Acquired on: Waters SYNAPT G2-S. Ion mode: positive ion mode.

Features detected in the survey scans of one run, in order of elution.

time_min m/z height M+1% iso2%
14.13 491.272 8.7e2 - -
14.24 447.247 1.1e3 - -
14.28 291.134 7.8e2 - -
14.35 284.328 6.2e2 - -
14.35 98.975 5.6e2 - -
14.35 491.276 9.1e2 - -
14.36 210.183 5.3e2 - -
14.40 124.023 6.2e2 - -
14.47 238.120 5.6e2 - -
14.52 98.975 6.3e2 - -
14.54 111.091 6.2e2 - -
14.64 143.017 6.4e2 - -
14.65 142.034 5.6e2 - -
14.70 446.262 5.6e2 48 -
14.72 291.133 6.4e2 15 -
14.73 98.974 6.9e2 - -
14.74 143.018 5.7e2 - -
14.76 124.023 1.1e3 - -
14.79 491.278 6.1e2 - -
14.80 491.271 7.0e2 - -
14.80 98.975 8.8e2 - -
14.80 170.127 6.9e2 - -
14.88 124.023 7.8e2 - -
14.90 291.134 5.5e2 - -
14.92 111.091 6.3e2 - -
14.99 291.132 5.3e2 - -
15.00 170.127 5.4e2 - -
15.01 291.134 6.1e2 23 -
15.18 170.127 5.9e2 - -
15.18 447.246 1.0e3 25 -
15.19 124.023 5.6e2 - -
15.22 491.271 8.2e2 - -
15.23 111.091 6.4e2 - -
15.23 447.246 8.3e2 32 -
15.23 284.327 6.9e2 - -
15.31 124.026 5.3e2 - -
15.34 446.271 5.8e2 - -
15.39 491.281 8.6e2 - -
15.46 291.139 7.7e2 - -
15.52 291.141 6.0e2 - -
15.54 491.282 8.2e2 - -
15.54 111.093 8.8e2 - -
15.57 124.026 5.3e2 - -
15.62 170.130 5.6e2 - -
15.65 446.271 5.6e2 - -
15.71 491.283 7.6e2 - -
15.74 291.140 8.6e2 - -
15.77 158.998 5.5e2 - -
15.85 331.220 5.3e2 - -
15.87 446.272 6.1e2 - -
15.88 170.131 5.6e2 - -
15.88 273.255 6.8e2 - -
15.92 491.287 6.6e2 40 -
15.94 447.258 1.0e3 29 -
16.01 448.260 5.4e2 - -
16.04 170.132 6.3e2 - -
16.26 170.131 5.2e2 - -
16.28 230.250 5.3e2 - -
16.33 158.999 6.2e2 - -
16.35 158.999 5.4e2 - -
16.36 446.273 5.5e2 23 -
16.48 284.337 8.1e2 - -
16.48 291.140 9.1e2 - -
16.51 111.093 7.3e2 - -
16.52 158.998 5.4e2 - -
16.58 158.998 5.7e2 - -
16.68 158.999 6.2e2 - -
16.75 158.999 6.1e2 - -
16.78 329.253 5.3e2 - -
16.79 170.131 6.6e2 - -
16.81 291.140 8.4e2 - -
16.83 140.004 5.3e2 - -
16.93 446.271 6.2e2 - -
16.93 291.140 5.7e2 26 -
16.94 158.998 6.7e2 - -
16.96 491.283 8.2e2 - -
16.98 98.977 1.3e3 - -
17.01 284.334 1.6e3 - -
17.01 447.257 1.1e3 - -
17.01 111.093 7.3e2 - -
17.07 158.999 5.8e2 - -
17.07 240.235 6.4e3 20 -
17.07 343.299 3.4e3 - -
17.07 170.131 6.1e2 - -
17.07 291.140 7.2e2 - -
17.08 365.280 9.4e2 24 -
17.10 344.302 9.0e2 - -
17.25 447.260 5.2e2 - -
17.35 285.338 6.1e2 - -
17.37 240.235 5.9e2 - -
17.37 447.258 8.2e2 - -
17.43 170.131 6.7e2 - -
17.44 491.282 8.2e2 - -
17.46 446.272 6.4e2 - -
17.47 386.753 5.2e2 - -
17.48 158.998 7.9e2 - -
17.56 491.287 7.4e2 - -
17.59 446.269 5.9e2 - -
17.63 446.272 6.9e2 - -
17.63 400.237 6.2e2 - -
17.66 446.275 5.5e2 - -
17.75 331.218 5.7e2 - -
17.80 400.236 6.2e2 - -
17.82 199.183 7.9e2 - -
17.82 400.240 6.3e2 - -
17.90 446.273 5.5e2 - -
17.92 124.026 5.3e2 - -
17.95 386.749 5.3e2 - -
17.98 272.261 7.1e2 - -
18.07 285.338 6.2e2 - -
18.14 262.984 5.7e2 - -
18.28 102.970 6.9e2 - -
18.29 414.957 4.5e3 - -
18.29 331.217 7.1e2 47 -
18.30 180.980 9.4e2 - -
18.30 158.998 1.2e4 - -
18.30 491.285 9.0e2 - -
18.31 415.960 6.2e2 - -
18.31 338.971 3.6e3 - -
18.31 496.961 1.0e3 - -
18.31 158.014 5.7e3 8 -
18.31 572.948 1.1e3 23 21
18.32 532.931 7.8e2 - -
18.32 98.977 2.6e4 - -
18.33 256.967 2.2e4 - -
18.33 374.942 1.1e3 - -
18.33 420.975 8.4e2 - -
18.34 140.004 8.3e3 - -
18.34 331.214 5.7e2 - -
18.34 316.005 6.8e2 - -
18.36 446.272 7.3e2 - -
18.36 456.947 6.0e2 - -
18.37 257.970 1.6e3 - -
18.37 141.007 5.4e2 - -
18.38 258.969 7.6e2 - -
18.38 316.989 6.8e2 - -
18.38 532.934 6.1e2 - -
18.41 260.959 9.5e2 - -
18.41 160.002 6.8e2 - -
18.41 447.256 1.4e3 - -
18.45 99.980 6.5e2 - -
18.48 489.246 1.2e3 - -
18.48 332.333 5.3e2 - -
18.51 180.980 7.2e2 - -
18.52 448.258 5.6e2 - -
18.54 490.252 6.7e2 - -
18.54 448.221 1.8e3 33 -
18.54 431.194 1.2e3 28 13
18.55 491.282 1.3e3 - -
18.55 102.969 7.3e2 - -
18.56 489.248 2.1e3 - -
18.56 262.983 5.9e2 - -
18.58 291.137 5.6e2 - -
18.63 183.196 5.7e2 - -
18.65 182.192 4.0e3 - -
18.66 420.977 6.1e2 - -
18.68 170.131 6.6e2 - -
18.76 257.971 6.2e2 - -
18.83 331.216 6.2e2 - -
18.84 360.364 5.5e2 23 -
18.85 332.334 8.1e2 29 -
18.86 446.275 5.9e2 45 -
18.87 420.973 7.0e2 - -
18.87 329.253 8.4e2 - -
18.90 446.271 7.8e2 - -
18.91 262.984 6.2e2 - -
19.01 180.980 6.1e2 - -
19.03 473.269 6.3e3 39 6
19.04 59.062 7.8e2 - -
19.04 503.324 5.9e2 - -
19.04 292.229 9.0e2 29 -
19.04 415.215 1.1e3 - -
19.11 414.957 6.0e2 - -
19.11 331.216 5.5e2 - -
19.17 181.173 5.3e2 - -
19.26 534.260 6.4e3 - -
19.26 576.290 1.8e3 - -
19.27 517.232 1.1e3 - -
19.27 170.131 9.3e2 - -
19.27 129.104 5.6e2 - -
19.27 575.287 6.1e3 - -
19.27 535.263 1.7e3 24 -
19.27 386.751 5.8e2 - -
19.29 539.215 1.1e3 26 -
19.32 240.236 1.0e3 - -
19.37 534.262 1.1e3 - -
19.41 575.283 7.4e2 - -
19.46 354.289 6.6e2 35 -
19.47 288.256 1.1e3 - -
19.49 446.274 6.5e2 - -
19.49 301.288 3.0e3 - -
19.52 170.131 7.8e2 - -
19.53 644.502 5.3e2 - -
19.54 302.292 6.1e2 - -
19.55 600.475 5.6e2 - -
19.56 240.235 2.0e3 - -
19.60 262.984 5.3e2 - -
19.68 447.256 1.3e3 - -
19.68 386.752 5.2e2 - -
19.70 556.446 5.3e2 - -
